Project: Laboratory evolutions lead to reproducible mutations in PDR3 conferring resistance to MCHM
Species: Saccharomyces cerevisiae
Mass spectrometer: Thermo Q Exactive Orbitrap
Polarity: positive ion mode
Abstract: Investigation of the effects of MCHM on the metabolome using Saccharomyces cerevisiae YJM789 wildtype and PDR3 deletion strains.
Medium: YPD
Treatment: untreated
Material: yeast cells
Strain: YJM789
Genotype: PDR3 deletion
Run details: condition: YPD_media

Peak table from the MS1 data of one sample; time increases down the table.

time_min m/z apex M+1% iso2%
2.31 424.364 7.8e4 - -
2.32 696.332 2.4e6 31 -
2.32 348.669 2.2e6 34 -
2.32 170.066 1.9e6 - -
2.32 573.252 1.7e6 - -
2.32 213.582 1.2e6 19 -
2.32 136.062 9.6e5 - -
2.32 404.178 9.4e5 - -
2.32 194.066 8.8e5 - -
2.32 287.077 8.5e5 - -
2.32 284.640 8.1e5 30 -
2.32 714.342 3.6e5 - -
2.32 357.675 3.4e5 - -
2.32 392.186 3.0e5 - -
2.32 274.176 2.4e5 - -
2.32 252.171 1.8e5 - -
2.32 242.983 9.0e4 - -
2.34 333.141 2.2e6 12 -
2.34 393.144 1.7e6 - -
2.34 567.284 1.3e6 64 -
2.34 433.167 8.2e5 - -
2.34 689.274 7.8e5 26 -
2.34 211.108 7.7e5 - -
2.34 715.832 7.4e5 70 -
2.34 490.178 6.1e5 - -
2.34 315.148 5.0e5 - -
2.34 682.808 4.2e5 - -
2.34 326.052 4.1e5 - -
2.34 501.231 4.0e5 - -
2.34 616.258 3.1e5 - -
2.34 578.276 2.3e5 - -
2.34 497.734 2.2e5 - -
2.34 231.145 2.1e5 - -
2.34 244.166 1.9e5 - -
2.34 240.153 1.8e5 - -
2.34 663.258 1.7e5 - -
2.34 126.055 1.4e5 - -
2.34 64.017 1.1e5 - -
2.34 651.097 1.1e5 - -
2.34 169.086 9.3e4 - -
2.34 110.017 8.9e4 - -
2.35 162.076 2.5e6 - -
2.35 687.295 1.7e6 31 -
2.35 522.187 1.1e6 - -
2.35 576.351 1.0e6 34 -
2.35 305.645 1.0e6 26 -
2.35 288.679 8.6e5 27 -
2.35 226.155 5.6e5 - -
2.35 613.294 5.3e5 - -
2.35 448.203 4.3e5 - -
2.35 632.266 3.1e5 - -
2.35 686.311 3.0e5 - -
2.35 367.190 2.4e5 - -
2.35 651.328 2.4e5 - -
2.35 681.321 2.3e5 - -
2.35 284.438 1.6e5 - -
2.35 314.587 1.3e5 - -
2.35 83.066 1.2e5 - -
2.35 63.045 1.1e5 - -
2.36 560.232 4.7e5 - -
2.36 412.144 4.6e5 - -
2.36 511.750 4.3e5 - -
2.36 533.221 4.0e5 - -
2.36 387.199 3.7e5 - -
2.36 277.115 3.6e5 - -
2.36 374.167 2.8e5 - -
2.36 602.242 2.8e5 - -
2.36 376.146 2.3e5 - -
2.36 400.183 2.1e5 - -
2.36 181.074 2.0e5 - -
2.36 230.150 1.7e5 - -
2.38 180.087 2.3e6 7 -
2.38 640.295 1.6e6 74 -
2.38 652.300 1.2e6 52 -
2.38 620.252 1.0e6 30 -
2.38 238.155 9.9e5 - -
2.38 321.141 7.9e5 - -
2.38 405.685 4.3e5 - -
2.38 226.119 3.8e5 - -
2.38 318.055 2.9e5 - -
2.38 196.017 2.7e5 - -
2.38 631.270 2.6e5 - -
2.38 252.663 2.4e5 - -
2.38 216.627 2.1e5 - -
2.39 394.194 1.9e6 - -
2.39 453.720 1.9e6 46 -
2.39 399.193 1.5e6 46 -
2.39 319.645 1.3e6 - -
2.39 547.269 1.2e6 47 -
2.39 441.702 8.4e5 - -
2.39 662.275 7.0e5 - -
2.39 390.693 6.4e5 - -
2.39 135.582 6.4e5 - -
2.39 115.069 5.9e5 - -
2.39 638.282 5.2e5 - -
2.39 217.155 4.5e5 - -
2.39 464.710 3.7e5 - -
2.39 92.066 3.1e5 - -
2.39 127.039 2.9e5 - -
2.39 249.674 2.9e5 - -
2.39 324.059 2.1e5 - -
2.39 534.217 1.8e5 - -
2.39 406.157 1.8e5 - -
2.39 410.185 1.7e5 - -
2.39 218.140 1.1e5 - -
2.39 132.050 8.5e4 - -
2.40 287.077 1.9e6 - -
2.40 402.199 1.5e6 - -
2.40 212.140 1.4e6 - -
2.40 469.715 1.2e6 46 -
2.40 336.228 8.6e5 - -
2.40 235.671 7.9e5 29 -
2.40 448.168 7.6e5 - -
2.40 219.134 6.9e5 - -
2.40 102.079 4.7e5 - -
2.40 191.626 3.9e5 - -
2.40 610.781 3.7e5 - -
2.40 243.027 3.0e5 - -
2.40 112.051 2.6e5 - -
2.40 234.957 2.3e5 - -
2.40 401.287 2.1e5 - -
2.40 83.053 1.3e5 - -
2.40 262.173 1.3e5 - -
2.40 152.995 1.2e5 - -
2.42 434.196 1.2e6 41 -
2.42 505.731 8.1e5 48 -
2.42 197.092 7.5e5 - -
2.42 558.253 7.1e5 - -
2.42 201.148 6.2e5 - -
2.42 243.091 6.0e5 - -
2.42 342.156 5.3e5 - -
2.42 204.137 3.5e5 - -
2.42 83.065 3.2e5 - -
2.42 241.130 2.4e5 - -
2.42 171.993 1.9e5 - -
2.42 315.178 1.3e5 - -
2.42 68.994 1.3e5 - -
2.42 130.522 1.2e5 - -
2.43 247.140 1.9e6 - -
2.43 374.689 1.5e6 - -
2.43 168.082 7.9e5 - -
2.43 203.140 6.1e5 - -
2.43 124.074 5.8e5 - -
2.43 373.281 5.6e5 - -
2.43 152.071 5.2e5 - -
2.43 239.114 4.5e5 - -
2.43 242.666 4.5e5 - -
2.43 173.202 4.0e5 - -
2.43 261.037 3.2e5 - -
2.43 225.016 3.0e5 - -
2.43 224.988 2.9e5 - -
2.43 113.964 2.5e5 - -
2.43 201.991 1.5e5 - -
2.44 88.076 1.8e6 - -
2.44 95.084 1.8e6 - -
2.44 279.128 1.4e6 - -
2.44 170.093 1.3e6 - -
2.44 252.133 1.3e6 - -
2.44 215.655 1.1e6 - -
2.44 184.619 1.0e6 - -
2.44 334.180 9.3e5 - -
2.44 140.068 6.4e5 - -
2.44 364.172 5.0e5 - -
2.44 224.624 4.7e5 - -
2.44 695.378 4.4e5 65 -
2.44 229.658 4.1e5 - -
2.44 473.248 4.0e5 - -
2.46 266.110 2.6e6 - -
2.46 123.075 2.5e6 - -
2.46 123.079 2.4e6 - -
2.46 228.663 2.3e6 24 -
2.46 194.140 2.0e6 - -
2.46 436.691 1.9e6 41 -
2.46 244.658 1.9e6 - -
2.46 193.132 1.8e6 - -
2.46 132.555 1.6e6 - -
2.46 112.041 1.4e6 - -
2.46 89.507 1.3e6 - -
2.46 131.574 1.2e6 - -
2.46 72.081 1.2e6 - -
2.46 294.181 1.2e6 - -
2.46 230.661 1.2e6 - -
2.46 120.081 1.1e6 - -
2.46 241.658 1.1e6 - -
2.46 251.666 9.9e5 - -
2.46 461.717 9.1e5 77 -
2.46 244.166 9.0e5 - -
2.46 259.140 7.9e5 - -
2.46 258.661 7.5e5 - -
2.46 81.521 7.2e5 - -
2.46 261.650 7.1e5 - -
2.46 242.132 6.8e5 - -
2.46 181.108 6.4e5 - -
2.46 174.589 5.8e5 - -
2.46 271.177 5.7e5 - -
2.46 273.168 5.6e5 - -
2.46 249.140 5.4e5 - -
2.46 214.228 4.3e5 - -
2.46 80.050 3.5e5 - -
2.46 258.169 3.2e5 - -
2.46 122.068 3.1e5 - -
2.46 127.123 3.0e5 - -
2.47 263.174 2.6e6 - -
2.47 147.594 2.5e6 - -
2.47 207.640 2.0e6 31 -
2.47 128.113 1.7e6 - -
2.47 301.669 1.5e6 - -
2.47 86.097 1.4e6 - -
2.47 221.643 1.3e6 - -
2.47 347.168 1.3e6 - -
2.47 59.049 1.2e6 - -
2.47 237.650 1.2e6 - -
2.47 201.640 1.2e6 - -
2.47 145.577 1.1e6 - -
2.47 172.121 1.1e6 - -
2.47 81.045 1.1e6 - -
2.47 257.174 1.0e6 - -
2.47 250.153 9.9e5 - -
2.47 163.098 9.7e5 - -
2.47 251.653 9.4e5 - -
2.47 290.146 5.6e5 - -
2.47 54.035 5.3e5 - -
2.47 140.082 5.2e5 - -
2.47 93.045 2.9e5 - -
2.48 345.225 2.6e6 - -
2.48 129.114 2.6e6 - -
2.48 166.121 1.6e6 - -
2.48 82.053 1.3e6 - -
2.48 65.560 1.0e6 - -
2.48 95.061 7.6e5 - -
2.48 229.653 7.5e5 - -
2.48 87.079 6.9e5 - -
2.48 143.118 5.3e5 - -
2.48 185.608 4.8e5 - -
2.48 243.650 4.5e5 - -
2.48 743.121 4.3e5 - -
2.48 256.002 3.3e5 - -
2.48 358.185 2.8e5 - -
2.48 138.066 2.6e5 - -
2.48 384.108 2.3e5 - -
2.50 156.150 2.5e6 - -
2.50 86.076 2.3e6 - -
2.50 230.621 2.1e6 23 -
2.50 523.343 1.8e6 26 -
2.50 168.077 1.7e6 - -
2.50 106.087 1.7e6 - -
2.50 109.076 1.4e6 - -
2.50 88.562 1.3e6 - -
2.50 60.056 1.2e6 - -
2.50 209.127 1.0e6 - -
2.50 73.064 9.7e5 - -
2.50 97.069 9.2e5 - -
2.50 447.198 8.7e5 - -
2.50 86.073 6.2e5 - -
2.50 176.563 5.2e5 - -
2.50 131.129 4.0e5 - -
2.50 136.056 3.9e5 - -
2.50 292.198 3.2e5 - -
2.50 244.129 3.1e5 - -
2.50 55.055 1.9e5 - -
2.51 197.101 1.8e6 - -
2.51 156.082 1.6e6 - -
2.51 214.051 1.4e6 - -
2.51 178.059 7.0e5 - -
2.51 195.129 5.3e5 - -
2.51 427.095 5.3e5 - -
2.51 444.220 3.9e5 - -
2.51 54.035 3.7e5 - -
2.51 743.178 2.7e5 - -
2.52 129.102 2.6e6 - -
2.52 222.614 2.5e6 - -
2.52 128.077 2.0e6 - -
2.52 257.161 1.7e6 26 -
2.52 114.595 1.6e6 - -
2.52 147.106 1.5e6 - -
2.52 263.635 7.9e5 - -
2.52 179.626 6.1e5 - -
2.52 192.106 5.9e5 - -
2.52 111.056 5.1e5 - -
2.52 83.072 3.1e5 - -
2.52 128.578 2.4e5 - -
2.52 57.046 1.8e5 - -
2.54 205.073 1.1e6 - -
2.54 127.069 9.8e5 - -
2.54 317.219 8.1e5 - -
2.54 236.642 6.7e5 - -
2.54 130.091 6.5e5 - -
2.54 158.111 4.8e5 - -
2.54 419.192 4.1e5 - -
2.54 235.170 3.1e5 - -
2.54 198.066 3.0e5 - -
2.54 103.132 2.3e5 - -
2.55 67.055 2.3e6 - -
2.55 56.050 1.8e6 - -
2.55 450.251 1.8e6 56 -
2.55 101.108 1.5e6 - -
2.55 181.126 1.4e6 17 -
2.55 223.625 1.2e6 - -
2.55 314.675 1.1e6 32 -
2.55 178.600 6.3e5 - -
2.55 138.099 5.5e5 - -
2.55 160.074 4.9e5 - -
2.55 361.245 4.2e5 - -
2.55 189.124 2.2e5 - -
2.56 72.073 1.6e6 - -
2.56 100.592 1.4e6 - -
2.56 137.091 1.1e6 - -
2.56 408.198 1.1e6 - -
2.56 391.186 8.0e5 - -
2.56 51.560 7.5e5 - -
2.56 92.586 6.1e5 - -
2.56 156.587 5.3e5 - -
2.56 389.240 5.1e5 - -
2.56 171.574 4.8e5 - -
2.56 171.113 4.7e5 - -
2.56 74.559 4.7e5 - -
2.56 230.642 4.5e5 - -
2.56 247.038 4.0e5 - -
2.56 115.586 3.9e5 - -
2.56 131.084 3.6e5 - -
2.56 170.093 3.4e5 - -
2.56 72.070 3.3e5 - -
2.56 103.579 2.6e5 - -
2.56 231.066 2.3e5 - -
2.56 151.035 1.5e5 - -
2.58 128.071 2.3e6 - -
2.58 250.153 9.8e5 - -
2.58 81.521 9.1e5 - -
2.58 222.645 8.3e5 - -
2.58 134.094 6.7e5 - -
2.58 361.183 6.7e5 - -
2.58 568.837 4.8e5 - -
2.58 215.637 3.7e5 - -
2.58 347.138 2.8e5 - -
2.58 499.298 2.6e5 - -
2.58 214.119 2.6e5 - -
2.58 183.989 2.2e5 - -
2.58 319.284 2.0e5 - -
2.58 168.016 1.7e5 - -
2.58 444.282 1.7e5 - -
2.59 147.118 2.4e6 - -
2.59 195.603 1.8e6 17 -
2.59 331.209 1.5e6 - -
2.59 169.595 9.0e5 - -
2.59 338.183 8.5e5 - -
2.59 209.637 7.4e5 - -
2.59 275.071 7.0e5 - -
2.59 390.198 6.5e5 - -
2.59 202.119 6.3e5 - -
2.59 201.627 5.9e5 - -
2.59 200.632 5.3e5 - -
2.59 241.130 4.2e5 - -
2.59 400.255 2.6e5 - -
2.59 459.743 2.5e5 - -
2.59 380.337 2.4e5 - -
2.59 144.609 2.3e5 - -
2.59 341.266 2.2e5 - -
2.59 418.266 1.7e5 - -
2.59 63.045 1.6e5 - -
2.60 98.985 2.5e6 - -
2.60 238.609 2.5e6 23 -
2.60 144.108 2.1e6 - -
2.60 556.321 1.8e6 32 -
2.60 124.096 1.2e6 - -
2.60 121.069 9.7e5 - -
2.60 117.139 8.4e5 - -
2.60 472.708 6.7e5 - -
2.60 476.210 4.9e5 - -
2.60 124.087 4.7e5 - -
2.60 260.172 4.3e5 - -
2.60 724.379 4.1e5 65 -
2.60 261.037 3.1e5 - -
2.60 547.400 2.9e5 - -
2.60 237.637 2.9e5 - -
2.60 274.151 2.7e5 - -
2.60 233.125 2.6e5 - -
2.60 180.087 2.4e5 - -
2.60 149.064 1.9e5 - -
2.60 262.173 1.9e5 - -
2.60 157.061 1.9e5 - -
2.60 237.158 1.8e5 - -
2.60 117.067 1.5e5 - -
2.62 224.606 2.4e6 22 -
2.62 264.661 2.2e6 29 -
2.62 528.315 1.1e6 32 -
2.62 143.100 9.6e5 - -
2.62 123.088 7.5e5 - -
2.62 133.061 6.2e5 - -
2.62 167.093 5.5e5 - -
2.62 448.204 4.9e5 - -
2.62 132.589 3.8e5 - -
2.62 230.630 3.3e5 - -
2.62 312.167 2.9e5 - -
2.62 403.231 2.1e5 - -
2.62 307.133 1.7e5 - -
2.63 308.687 2.5e6 25 -
2.63 202.598 1.7e6 - -
2.63 231.601 1.5e6 17 -
2.63 155.592 1.3e6 17 -
2.63 310.176 1.2e6 16 -
